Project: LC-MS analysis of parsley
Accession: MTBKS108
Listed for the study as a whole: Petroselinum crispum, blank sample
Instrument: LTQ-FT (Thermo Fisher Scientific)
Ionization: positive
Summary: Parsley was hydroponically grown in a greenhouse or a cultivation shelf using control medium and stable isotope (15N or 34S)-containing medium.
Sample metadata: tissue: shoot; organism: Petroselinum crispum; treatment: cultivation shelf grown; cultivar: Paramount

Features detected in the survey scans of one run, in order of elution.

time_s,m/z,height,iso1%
2365,614.3000,6.3e4,-
2365,552.8710,5.0e4,-
2365,691.0812,4.1e4,-
2369,511.2386,5.2e4,21
2369,441.2330,4.2e4,-
2371,406.2434,6.2e4,22
2373,552.8665,4.7e4,-
2377,631.2597,8.1e4,34
2377,552.8757,5.5e4,-
2379,491.1912,7.9e4,26
2379,502.6176,3.9e4,-
2381,465.2330,1.1e5,-
2381,400.2178,7.9e4,18
2385,588.2498,4.0e4,24
2385,404.1187,4.0e4,-
2388,614.3085,5.2e4,-
2388,691.0909,5.0e4,-
2388,552.8799,4.4e4,-
2390,614.2910,5.6e4,-
2390,691.0731,4.7e4,-
2390,552.8643,4.6e4,-
2392,413.1078,8.2e4,25
2392,562.1767,7.5e4,22
2394,621.1817,4.3e4,27
2396,552.8888,6.2e4,-
2396,614.3186,5.3e4,-
2397,614.3272,4.7e4,-
2397,552.8954,4.3e4,-
2401,522.2181,9.0e4,32
2401,556.2390,5.1e4,36
2403,521.2017,4.3e4,33
2407,482.2595,1.2e5,22
2407,614.2942,5.6e4,-
2407,441.2331,4.7e4,20
2408,614.2816,5.0e4,-
2408,691.0662,4.4e4,-
2408,552.8560,4.1e4,-
2410,861.4334,4.7e4,37
2412,614.3243,8.2e4,-
2412,552.8924,7.0e4,-
2412,691.1042,6.4e4,-
2412,502.6283,5.0e4,-
2412,725.3228,4.7e4,35
2413,380.1915,7.2e4,17
2413,345.1544,5.7e4,21
2413,691.1147,5.3e4,-
2413,789.8339,4.1e4,-
2417,614.3392,4.5e4,-
2417,691.1289,4.2e4,-
2418,432.1864,7.0e4,23
2420,614.3095,4.9e4,-
2422,646.2920,7.0e4,24
2424,614.2920,7.0e4,-
2424,552.8649,6.1e4,-
2424,691.0776,5.8e4,-
2426,450.1970,1.4e5,23
2427,614.3183,6.2e4,-
2427,772.3237,5.9e4,30
2427,552.8886,5.4e4,-
2429,497.1139,4.4e4,24
2431,305.1231,1.5e5,17
2431,631.2601,7.5e4,28
2431,465.2331,6.9e4,-
2431,511.2388,6.0e4,17
2431,683.2164,4.4e4,-
2431,395.0973,4.4e4,-
2431,569.3204,4.4e4,80
2433,361.0896,5.5e4,-
2433,482.2596,5.1e4,-
2433,340.1027,5.1e4,28
2433,552.8819,4.8e4,-
2433,698.1722,4.2e4,-
2435,571.1869,1.3e5,20
2435,614.3273,4.0e4,-
2435,854.2355,4.0e4,41
2435,553.1767,4.0e4,-
2438,614.3062,7.2e4,-
2438,552.8753,6.4e4,-
2438,669.2968,6.1e4,28
2440,456.2440,1.2e5,22
2440,691.0909,5.3e4,-
2440,502.6164,4.2e4,-
2444,393.1755,4.7e4,-
2447,614.2952,4.9e4,-
2449,614.2788,4.4e4,-
2451,323.2062,4.8e4,36
2453,517.2280,1.1e5,24
2456,552.8929,6.0e4,-
2458,472.2753,9.4e4,19
2458,323.2064,7.8e4,-
2458,465.2330,6.5e4,-
2458,495.1838,6.1e4,-
2458,609.2755,5.3e4,29
2461,480.2440,1.4e5,24
2461,477.1868,4.1e4,26
2463,530.1870,8.0e4,30
2463,513.1604,7.4e4,28
2465,458.2232,1.3e5,20
2465,425.1443,1.1e5,22
2465,441.1966,8.9e4,21
2465,385.1857,7.8e4,23
2465,339.0921,7.6e4,17
2465,614.3453,5.7e4,-
2465,552.9120,5.0e4,-
2465,691.1358,4.8e4,-
2465,881.3862,4.4e4,45
2467,339.1074,5.1e4,24
2469,432.1500,4.4e4,-
2473,614.3331,7.0e4,-
2473,552.9018,6.1e4,-
2473,691.1223,5.7e4,-
2475,542.2596,6.1e4,29
2475,502.6388,4.0e4,-
2477,363.1802,5.7e4,16
2477,412.2177,5.0e4,-
2479,681.1663,8.6e4,35
2479,373.1130,6.0e4,-
2479,614.3227,5.1e4,-
2479,552.8939,4.6e4,-
2479,691.1106,4.5e4,-
2481,570.2757,8.0e4,22
2487,611.1610,9.7e4,32
2487,463.2174,4.1e4,19
2491,482.2596,7.5e4,26
2491,467.2486,6.8e4,20
2491,465.2331,5.6e4,26
2493,691.0715,5.0e4,-
2493,614.2796,4.1e4,-
2493,552.8543,3.9e4,-
2497,512.2339,3.9e4,25
2499,442.1708,4.2e4,-
2501,363.1650,1.1e5,18
2501,542.2445,1.1e5,24
2501,614.3024,8.1e4,-
2501,425.1443,7.0e4,21
2501,768.2713,5.2e4,54
2501,798.3027,4.1e4,45
2504,614.2881,6.5e4,-
2504,751.2451,4.2e4,30
2506,707.1273,8.5e4,-
2506,552.8750,7.3e4,-
2506,691.0874,6.9e4,-
2506,472.2754,5.7e4,24
2506,675.1899,4.0e4,37
2506,789.8107,3.9e4,-
2508,323.2064,7.2e4,24
2508,781.3490,5.1e4,36
2508,502.6139,5.1e4,-
2510,653.2078,1.3e5,-
2510,327.1074,1.1e5,20
2510,711.1772,7.8e4,33
2510,478.2283,4.8e4,27
2511,762.3184,1.2e5,37
2511,670.2345,1.1e5,33
2511,608.2189,7.6e4,29
2511,614.3170,7.3e4,-
2511,745.2919,6.5e4,41
2511,552.8864,6.4e4,-
2511,419.1911,5.6e4,-
2511,365.0633,5.1e4,23
2511,445.1339,5.0e4,24
2511,389.2169,4.9e4,-
2511,677.1660,4.7e4,38
2511,502.6245,4.1e4,-
2511,680.1668,4.1e4,-
2513,401.1807,1.3e5,20
2513,706.1196,4.5e4,-
2513,349.0894,4.1e4,-
2513,489.1603,4.1e4,-
2515,519.1861,4.9e4,27
2517,614.3279,6.8e4,-
2517,552.8968,5.8e4,-
2519,691.1138,5.5e4,-
2519,457.1895,3.9e4,-
2522,843.2181,5.9e4,42
2524,535.2751,1.4e5,22
2524,614.3073,4.7e4,-
2524,473.2131,4.4e4,32
2526,413.1079,1.2e5,25
2526,430.1344,1.0e5,19
2532,443.1912,9.3e4,19
2532,390.1758,4.4e4,-
2533,482.2597,6.0e4,31
2533,614.3326,5.4e4,-
2533,691.1205,4.7e4,-
2535,549.2907,4.5e4,24
2535,385.1857,4.4e4,23
2535,522.2910,4.0e4,31
2537,585.2392,4.0e4,-
2539,653.2820,9.6e4,40
2539,727.2080,7.8e4,40
2544,829.2190,7.0e4,39
2546,626.2456,4.4e4,30
2547,484.2754,7.0e4,22
2547,342.2121,5.5e4,-
2547,370.2435,5.1e4,19
2549,480.2440,8.8e4,-
2549,691.1015,4.7e4,-
2551,513.2544,6.7e4,-
2559,1125.8721,4.5e4,-
